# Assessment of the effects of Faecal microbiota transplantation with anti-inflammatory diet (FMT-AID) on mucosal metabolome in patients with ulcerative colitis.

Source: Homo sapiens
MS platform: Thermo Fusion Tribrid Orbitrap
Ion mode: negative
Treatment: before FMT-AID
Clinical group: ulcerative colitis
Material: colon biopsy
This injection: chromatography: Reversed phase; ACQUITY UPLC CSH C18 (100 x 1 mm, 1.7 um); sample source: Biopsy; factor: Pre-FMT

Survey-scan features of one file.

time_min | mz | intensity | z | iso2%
10.35 | 299.1602 | 1.4e4 | - | -
10.35 | 568.4950 | 1.3e4 | - | -
10.35 | 606.2746 | 1.3e4 | - | -
10.35 | 258.9159 | 1.3e4 | - | -
10.35 | 127.0148 | 1.2e4 | - | -
10.35 | 585.5300 | 1.2e4 | - | -
10.35 | 148.9389 | 1.1e4 | - | -
10.35 | 520.2681 | 1.1e4 | - | -
10.35 | 812.5462 | 1.1e4 | - | -
10.35 | 112.9877 | 1.0e4 | - | -
10.35 | 300.1523 | 9.6e3 | - | -
10.35 | 249.1134 | 9.1e3 | - | -
10.38 | 291.1601 | 4.2e4 | - | -
10.38 | 339.2145 | 3.5e4 | - | -
10.38 | 339.2540 | 2.0e4 | - | -
10.38 | 325.2483 | 1.8e4 | - | -
10.38 | 262.9120 | 1.3e4 | - | -
10.38 | 138.0195 | 1.1e4 | - | -
10.38 | 598.3083 | 1.1e4 | - | -
10.38 | 339.2683 | 1.1e4 | - | -
10.38 | 824.5454 | 9.6e3 | - | -
10.41 | 431.2027 | 8.3e4 | - | -
10.41 | 91.0130 | 3.6e4 | - | -
10.41 | 277.1809 | 1.7e4 | - | -
10.44 | 333.2016 | 6.4e4 | - | -
10.44 | 425.1858 | 5.2e4 | - | -
10.44 | 376.1555 | 5.1e4 | - | -
10.44 | 375.2166 | 2.2e4 | - | -
10.47 | 498.2628 | 9.9e4 | 1 | -
10.47 | 267.1967 | 8.9e4 | - | -
10.47 | 173.5390 | 5.0e4 | - | -
10.47 | 319.2458 | 2.0e4 | - | -
10.47 | 376.2423 | 1.0e4 | - | -
10.50 | 419.1532 | 7.7e4 | - | -
10.50 | 402.1504 | 7.1e4 | - | -
10.50 | 219.1391 | 6.7e4 | - | -
10.50 | 455.2029 | 5.8e4 | - | -
10.50 | 449.1859 | 4.3e4 | - | -
10.50 | 79.8067 | 3.0e4 | - | -
10.50 | 377.1866 | 2.8e4 | - | -
10.50 | 382.2237 | 2.8e4 | - | -
10.50 | 323.2230 | 1.9e4 | - | -
10.50 | 378.2417 | 1.6e4 | - | -
10.50 | 103.0035 | 9.4e3 | - | -
10.53 | 613.3388 | 3.7e4 | - | -
10.53 | 411.2154 | 2.8e4 | - | -
10.53 | 453.3224 | 9.3e3 | - | -
10.56 | 243.1967 | 9.4e4 | - | -
10.56 | 743.4132 | 6.7e4 | 1 | -
10.56 | 375.2389 | 4.1e4 | - | -
10.56 | 786.5299 | 2.1e4 | 1 | -
10.59 | 407.2570 | 5.0e4 | 1 | -
10.59 | 429.1739 | 3.7e4 | - | -
10.59 | 409.2725 | 3.3e4 | - | -
10.59 | 355.3218 | 3.0e4 | - | -
10.59 | 315.1968 | 2.9e4 | - | -
10.59 | 477.1793 | 2.4e4 | - | -
10.59 | 415.2256 | 1.8e4 | - | -
10.59 | 129.9362 | 1.5e4 | - | -
10.59 | 339.1878 | 1.5e4 | - | -
10.59 | 283.2282 | 1.4e4 | - | -
10.59 | 481.3536 | 1.4e4 | - | -
10.59 | 311.1088 | 1.2e4 | - | -
10.59 | 433.2364 | 1.2e4 | - | -
10.59 | 339.1320 | 1.0e4 | - | -
10.59 | 354.2193 | 9.9e3 | - | -
10.59 | 342.1830 | 9.8e3 | - | -
10.59 | 297.1627 | 8.0e3 | - | -
10.62 | 305.1760 | 5.8e4 | 1 | -
10.62 | 653.3448 | 5.0e4 | - | -
10.62 | 365.2310 | 3.8e4 | - | -
10.62 | 285.2437 | 3.7e4 | - | -
10.62 | 328.1834 | 3.3e4 | - | -
10.62 | 309.1533 | 3.2e4 | - | -
10.62 | 339.1639 | 2.5e4 | - | -
10.62 | 815.5541 | 2.3e4 | 1 | -
10.62 | 483.2426 | 1.9e4 | - | -
10.62 | 434.2758 | 1.7e4 | - | -
10.62 | 774.5288 | 1.3e4 | - | -
10.62 | 403.2620 | 1.1e4 | - | -
10.62 | 598.3079 | 1.1e4 | - | -
10.62 | 436.2917 | 1.0e4 | - | -
10.62 | 324.1714 | 9.1e3 | - | -
10.62 | 101.9413 | 8.5e3 | - | -
10.65 | 341.1959 | 1.1e5 | 1 | -
10.65 | 389.2310 | 1.0e5 | - | -
10.65 | 459.2729 | 8.4e4 | - | -
10.65 | 360.1607 | 5.8e4 | - | -
10.65 | 413.2311 | 5.0e4 | - | -
10.65 | 146.9232 | 4.9e4 | - | -
10.65 | 357.2203 | 3.5e4 | - | -
10.65 | 84.9905 | 1.3e4 | - | -
10.68 | 748.5698 | 1.1e5 | 1 | -
10.68 | 313.1758 | 3.7e4 | - | -
10.68 | 381.2204 | 2.4e4 | - | -
10.68 | 329.2699 | 1.3e4 | - | -
10.68 | 536.3723 | 1.1e4 | - | -
10.68 | 812.5461 | 9.1e3 | - | -
10.68 | 769.5036 | 8.7e3 | - | -
10.71 | 275.1689 | 8.7e4 | 1 | -
10.71 | 606.3028 | 4.3e4 | - | -
10.71 | 435.2881 | 4.0e4 | - | -
10.71 | 518.2500 | 3.1e4 | - | -
10.71 | 503.2654 | 2.3e4 | - | -
10.71 | 401.2464 | 2.2e4 | - | -
10.71 | 372.3121 | 2.2e4 | - | -
10.71 | 592.2660 | 1.5e4 | - | -
10.71 | 525.3266 | 1.2e4 | - | -
10.71 | 362.2834 | 1.1e4 | - | -
10.74 | 568.2660 | 8.1e4 | 1 | -
10.74 | 532.3022 | 5.9e4 | 1 | -
10.74 | 325.2383 | 3.3e4 | - | -
10.74 | 333.1840 | 2.7e4 | - | -
10.74 | 337.2387 | 1.8e4 | - | -
10.74 | 600.2036 | 1.5e4 | - | -
10.74 | 453.1792 | 1.4e4 | - | -
10.74 | 102.9377 | 1.2e4 | - | -
10.74 | 183.0299 | 1.1e4 | - | -
10.74 | 349.2382 | 1.0e4 | - | -
10.77 | 269.2123 | 1.1e5 | 1 | -
10.77 | 243.1967 | 5.5e4 | - | -
10.77 | 405.1740 | 4.4e4 | - | -
10.77 | 395.2440 | 4.1e4 | - | -
10.77 | 644.4112 | 2.1e4 | - | -
10.77 | 379.2688 | 1.8e4 | - | -
10.77 | 311.1798 | 1.8e4 | - | -
10.77 | 100.9347 | 1.8e4 | - | -
10.77 | 100.9445 | 1.4e4 | - | -
10.77 | 165.0192 | 1.4e4 | - | -
10.77 | 142.9288 | 1.2e4 | - | -
10.77 | 507.3691 | 9.8e3 | - | -
10.77 | 117.9361 | 9.5e3 | - | -
10.77 | 369.3010 | 9.4e3 | - | -
10.80 | 231.9317 | 1.0e5 | - | -
10.80 | 442.1665 | 6.3e4 | 1 | -
10.80 | 594.3959 | 4.4e4 | 1 | -
10.80 | 284.2233 | 4.3e4 | - | -
10.80 | 437.3040 | 3.4e4 | - | -
10.80 | 421.2269 | 2.8e4 | - | -
10.80 | 400.1561 | 2.8e4 | - | -
10.80 | 367.2313 | 2.6e4 | - | -
10.80 | 301.2386 | 2.5e4 | - | -
10.80 | 452.2867 | 2.3e4 | - | -
10.80 | 374.1322 | 2.1e4 | - | -
10.80 | 492.1821 | 2.1e4 | - | -
10.80 | 384.1610 | 2.1e4 | - | -
10.80 | 187.9418 | 1.7e4 | - | -
10.80 | 133.0141 | 1.5e4 | - | -
10.80 | 418.3097 | 1.4e4 | - | -
10.80 | 412.2860 | 1.3e4 | - | -
10.80 | 447.2516 | 1.3e4 | - | -
10.80 | 574.4974 | 1.2e4 | - | -
10.80 | 500.2564 | 1.2e4 | - | -
10.80 | 311.2592 | 1.1e4 | - | -
10.80 | 383.3169 | 9.1e3 | - | -
10.82 | 408.2522 | 7.0e4 | - | -
10.82 | 313.2386 | 6.1e4 | 1 | -
10.82 | 341.2069 | 4.9e4 | - | -
10.82 | 337.1844 | 3.1e4 | - | -
10.82 | 494.3256 | 3.0e4 | - | -
10.82 | 337.2057 | 2.8e4 | - | -
10.82 | 325.1733 | 2.7e4 | - | -
10.82 | 496.3409 | 2.5e4 | - | -
10.82 | 403.1638 | 2.5e4 | - | -
10.82 | 351.2542 | 2.3e4 | - | -
10.82 | 511.3104 | 2.1e4 | - | -
10.82 | 363.2543 | 1.8e4 | - | -
10.82 | 311.1582 | 1.7e4 | - | -
10.82 | 381.2470 | 1.6e4 | - | -
10.82 | 381.2317 | 1.5e4 | - | -
10.82 | 311.1603 | 1.4e4 | - | -
10.82 | 115.9069 | 1.3e4 | - | -
10.82 | 595.4950 | 1.2e4 | - | -
10.82 | 199.0976 | 1.1e4 | - | -
10.82 | 379.2163 | 1.1e4 | - | -
10.82 | 467.3145 | 1.0e4 | - | -
10.85 | 415.2467 | 7.7e4 | - | -
10.85 | 383.2360 | 6.4e4 | - | -
10.85 | 438.2627 | 6.1e4 | - | -
10.85 | 299.0311 | 5.5e4 | - | -
10.85 | 299.2230 | 5.1e4 | - | -
10.85 | 612.3309 | 3.8e4 | - | -
10.85 | 532.3414 | 1.6e4 | - | -
10.85 | 321.2203 | 1.4e4 | - | -
10.85 | 445.3323 | 1.3e4 | - | -
10.85 | 185.1183 | 1.2e4 | - | -
10.85 | 227.1290 | 1.2e4 | - | -
10.85 | 300.1524 | 9.0e3 | - | -
10.88 | 632.3184 | 1.1e5 | 1 | -
10.88 | 711.4232 | 1.1e5 | 1 | -
10.88 | 333.2204 | 5.5e4 | - | -
10.88 | 339.2539 | 2.4e4 | - | -
10.88 | 335.2175 | 1.9e4 | - | -
10.88 | 436.2545 | 1.5e4 | - | -
10.88 | 747.4003 | 1.0e4 | - | -
10.91 | 554.3021 | 6.0e4 | - | -
10.91 | 458.2679 | 5.3e4 | - | -
10.91 | 650.2770 | 2.7e4 | - | -
10.91 | 367.2466 | 2.6e4 | - | -
10.91 | 504.3100 | 2.4e4 | - | -
